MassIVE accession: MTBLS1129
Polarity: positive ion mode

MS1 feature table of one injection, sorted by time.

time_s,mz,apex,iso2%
145,261.143,5.4e3,-
145,389.543,3.8e3,-
145,513.253,3.5e3,-
145,329.693,3.2e3,-
145,215.656,2.2e3,-
145,583.811,2.1e3,-
146,619.305,9.1e3,-
146,329.128,6.3e3,-
146,547.621,6.1e3,-
146,442.557,4.8e3,-
146,312.096,3.7e3,-
146,718.309,3.6e3,-
146,345.188,3.3e3,-
146,378.631,3.2e3,-
146,317.217,2.2e3,-
146,585.236,4.8e3,-
146,293.700,2.5e3,-
146,475.917,1.0e4,-
146,464.569,6.8e3,-
146,288.169,3.3e3,-
146,667.077,3.2e3,-
146,519.249,3.0e3,-
146,511.255,2.6e3,-
146,455.210,2.6e3,-
146,488.563,2.4e3,-
146,534.063,2.2e3,-
146,534.269,2.2e3,-
147,300.201,5.8e3,-
147,562.760,4.5e3,-
147,533.864,3.5e3,-
147,713.371,2.8e3,-
147,375.223,2.6e3,-
147,666.828,2.5e3,-
147,533.664,2.3e3,-
147,686.315,5.9e3,-
147,155.152,5.0e3,-
147,236.070,3.2e3,-
147,362.635,3.1e3,-
147,517.302,2.8e3,-
147,586.289,6.2e3,-
147,361.676,4.9e3,-
147,391.195,3.7e3,-
147,619.259,3.6e3,-
147,504.935,3.4e3,-
147,282.903,2.8e3,-
147,466.270,2.7e3,-
147,393.884,2.7e3,-
147,230.889,2.3e3,-
148,626.792,5.9e3,-
148,687.318,4.4e3,-
148,316.209,4.1e3,-
148,526.934,3.5e3,-
148,637.780,3.4e3,-
148,649.274,3.2e3,-
148,271.920,3.0e3,-
148,430.846,2.9e3,-
148,452.237,2.8e3,-
148,405.212,2.2e3,-
148,145.002,2.9e3,-
148,622.313,2.7e3,-
148,402.235,2.4e3,-
148,552.305,2.1e3,-
148,659.759,2.1e3,-
148,492.173,5.8e3,-
148,536.240,2.9e3,-
148,449.259,2.9e3,-
149,319.137,6.4e3,-
149,491.756,6.4e3,-
149,547.952,5.6e3,-
149,218.151,4.7e3,-
149,470.720,2.7e3,-
149,368.723,2.4e3,-
149,506.517,2.3e3,-
149,488.282,2.3e3,-
149,687.370,5.9e3,-
149,471.230,4.8e3,-
149,469.774,4.5e3,-
149,341.121,4.3e3,-
149,302.186,2.7e3,-
149,588.783,2.4e3,-
149,353.678,2.3e3,-
149,89.507,2.2e3,-
149,451.261,2.1e3,-
149,333.876,3.1e3,-
149,370.210,7.0e3,-
149,554.809,5.4e3,-
149,424.896,4.6e3,-
149,683.297,3.7e3,-
149,494.623,3.6e3,-
149,361.124,3.0e3,-
149,481.246,2.4e3,-
150,760.880,1.3e4,-
150,520.240,1.3e4,-
150,779.856,6.0e3,-
150,384.771,5.9e3,-
150,505.261,3.6e3,-
150,491.284,3.4e3,-
150,371.222,2.3e3,-
150,507.594,2.3e3,-
150,174.021,1.3e4,-
150,335.204,4.1e3,-
150,771.872,3.8e3,-
150,505.595,3.3e3,-
150,388.149,3.0e3,-
150,532.888,2.9e3,-
150,213.983,2.9e3,-
150,462.722,2.5e3,-
150,327.521,2.5e3,-
150,354.176,2.4e3,-
150,514.912,2.4e3,-
150,241.995,2.1e3,-
150,499.294,3.3e3,-
150,615.795,3.1e3,-
150,583.315,2.4e3,-
150,388.892,2.1e3,-
151,582.824,3.7e3,-
151,438.913,2.3e3,-
151,280.098,6.9e3,-
151,88.023,6.7e3,-
151,605.804,5.8e3,-
151,120.081,5.8e3,-
151,100.113,4.6e3,-
151,361.868,2.4e3,-
151,275.983,2.2e3,-
151,445.240,7.6e3,-
151,391.551,5.4e3,-
151,501.771,4.5e3,-
151,586.822,4.3e3,-
151,269.126,2.5e3,-
152,585.374,7.8e3,-
152,364.220,3.2e3,-
152,293.190,2.2e3,-
152,643.961,2.2e3,-
152,534.253,2.8e3,-
152,765.370,7.0e3,-
152,523.232,5.5e3,-
152,118.122,5.3e3,-
152,392.675,4.1e3,-
152,392.929,3.6e3,-
152,593.985,2.5e3,-
153,361.197,4.9e3,-
153,396.873,4.1e3,-
153,282.903,3.1e3,-
153,462.162,2.4e3,-
153,784.357,8.2e3,-
153,598.262,5.4e3,-
153,820.902,4.8e3,-
153,560.253,4.5e3,-
153,598.012,4.2e3,-
153,619.341,3.3e3,-
153,413.236,3.2e3,-
153,271.913,2.8e3,-
153,416.219,3.8e3,-
153,130.158,3.8e3,-
153,274.965,3.4e3,-
153,405.223,2.5e3,-
153,797.011,2.5e3,-
153,623.823,2.3e3,-
153,533.528,2.3e3,-
154,365.155,7.1e3,-
154,455.755,2.9e3,-
154,547.280,2.7e3,-
154,195.962,2.2e3,-
154,154.003,2.2e3,-
154,346.139,1.3e4,-
154,424.901,5.1e3,-
154,147.091,4.2e3,-
154,347.213,3.2e3,-
154,636.844,2.2e3,-
155,231.098,4.2e3,-
155,372.220,3.7e3,-
155,358.208,2.6e3,-
155,463.907,4.5e3,-
155,465.254,3.1e3,-
155,543.965,3.1e3,-
155,450.760,2.9e3,-
155,236.999,2.5e3,-
155,546.775,2.3e3,-
155,472.289,8.4e3,-
155,526.795,7.8e3,-
155,701.053,7.5e3,-
155,421.240,6.0e3,-
155,421.038,4.9e3,-
155,535.780,4.0e3,-
155,535.531,3.3e3,-
155,421.438,3.1e3,-
155,145.001,2.5e3,-
155,695.361,2.3e3,-
155,713.702,2.2e3,-
155,522.029,2.2e3,-
155,256.954,2.1e3,-
156,345.198,4.1e3,-
156,702.384,3.7e3,-
156,282.907,3.1e3,-
156,578.801,2.6e3,-
156,246.170,9.3e3,-
156,392.232,5.1e3,-
156,363.163,4.5e3,-
156,416.889,4.1e3,-
156,386.730,3.1e3,-
